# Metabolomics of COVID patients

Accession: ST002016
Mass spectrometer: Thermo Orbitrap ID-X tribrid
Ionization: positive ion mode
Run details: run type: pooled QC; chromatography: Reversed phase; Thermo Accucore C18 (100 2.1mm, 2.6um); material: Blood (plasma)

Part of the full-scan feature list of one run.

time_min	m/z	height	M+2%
14.58	205.0820	6.4e5	-
14.58	88.9534	4.5e5	-
14.58	205.0120	3.8e5	-
14.58	90.9489	2.4e5	-
14.58	212.9732	2.2e5	-
14.58	442.0062	2.0e5	-
14.59	107.0285	1.4e6	-
14.59	88.9687	1.0e6	-
14.59	103.0069	4.1e5	-
14.59	219.0277	3.1e5	-
14.59	454.0261	2.0e5	-
14.59	130.0500	1.8e5	-
14.60	104.9636	1.8e6	-
14.60	84.0447	7.8e5	-
14.60	229.9986	3.1e5	-
14.60	276.0042	2.8e5	-
14.60	382.0050	1.9e5	-
14.60	186.0087	1.6e5	-
14.60	472.0366	1.6e5	-
14.60	127.0320	1.6e5	-
14.61	187.0714	1.5e6	-
14.61	93.0129	6.5e5	-
14.61	447.0106	2.9e5	-
14.61	422.0002	2.0e5	-
14.61	309.9862	1.9e5	-
14.62	288.0042	1.7e6	-
14.62	149.9975	6.1e5	-
14.62	440.0105	3.4e5	-
14.62	342.0151	2.8e5	-
14.62	436.9940	1.8e5	-
14.63	317.0562	7.8e5	-
14.64	88.9687	1.6e6	-
14.64	149.9611	9.5e5	-
14.64	244.0142	5.6e5	-
14.64	136.9897	4.6e5	-
14.64	119.9870	4.1e5	-
14.66	117.9713	5.6e5	-
14.67	462.9733	4.3e5	-
14.67	116.9841	3.7e5	-
14.68	88.9687	1.5e6	-
14.68	161.9814	6.7e5	-
14.69	86.9530	6.2e5	-
14.69	164.9772	2.6e5	-
14.69	134.0449	1.9e5	-
14.70	133.9662	7.3e5	-
14.70	181.9873	3.5e5	-
14.70	479.9609	1.8e5	-
14.70	487.9840	1.7e5	-
14.72	70.9807	5.7e5	-
14.73	213.9592	1.6e5	-
14.76	88.9687	8.7e5	-
14.78	219.0045	1.8e5	-
14.79	88.0759	2.9e5	-
14.79	372.0230	1.8e5	-
14.84	100.0759	4.5e5	-
14.84	372.0229	1.9e5	-
14.87	118.9792	1.1e6	-
14.88	74.0967	3.1e5	-
14.92	98.9844	2.9e5	-
14.93	84.0446	4.7e5	-
14.97	102.9704	7.0e5	-
